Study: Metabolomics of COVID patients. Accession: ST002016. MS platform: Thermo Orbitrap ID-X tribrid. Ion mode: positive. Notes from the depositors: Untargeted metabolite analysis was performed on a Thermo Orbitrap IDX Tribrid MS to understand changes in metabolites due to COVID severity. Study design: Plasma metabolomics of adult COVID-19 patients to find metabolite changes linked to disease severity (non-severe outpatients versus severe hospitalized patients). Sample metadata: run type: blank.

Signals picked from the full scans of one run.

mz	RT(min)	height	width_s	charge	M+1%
120.943	1.88	7.7e5	14	-	-
73.945	1.88	5.1e5	6	-	-
74.097	1.88	4.6e5	4	-	-
76.953	1.88	4.0e5	9	-	-
163.941	1.88	2.9e6	25	-	-
144.998	1.88	9.2e5	4	-	-
88.076	1.88	4.6e5	30	-	-
130.965	1.89	1.4e6	7	-	-
91.956	1.89	4.5e5	2	-	-
103.956	1.90	7.1e5	5	1	3
74.953	1.90	2.2e5	25	-	-
154.982	1.91	1.4e6	35	-	-
79.021	1.92	4.5e5	2	-	-
107.951	1.93	1.1e6	9	-	-
76.953	1.93	3.8e5	3	-	-
144.998	1.97	8.5e5	4	-	-
78.949	1.97	1.8e5	116	-	-
74.097	1.98	4.8e5	8	-	-
76.953	1.98	3.9e5	5	-	-
167.972	1.98	3.0e5	65	-	-
90.948	1.98	1.3e6	2	-	-
79.021	1.99	4.4e5	5	-	-
202.896	1.99	1.5e5	218	-	-
116.986	2.00	5.2e5	19	-	-
73.945	2.01	5.3e5	4	-	-
91.956	2.01	4.4e5	9	-	-
148.976	2.02	4.5e5	15	-	-
150.964	2.03	1.9e5	120	-	-
116.986	2.05	6.6e5	2	-	-
103.956	2.06	7.8e5	9	-	-
105.935	2.06	4.6e5	52	-	-
76.953	2.08	3.4e5	4	-	-
194.941	2.11	2.9e6	5	1	2
209.964	2.11	2.6e6	4	1	3
191.954	2.11	1.6e6	5	1	2
219.949	2.11	1.5e6	4	1	4
130.965	2.11	1.5e6	15	-	-
107.049	2.11	4.4e5	16	-	-
265.973	2.11	3.9e5	3	-	-
237.996	2.11	3.5e5	5	-	-
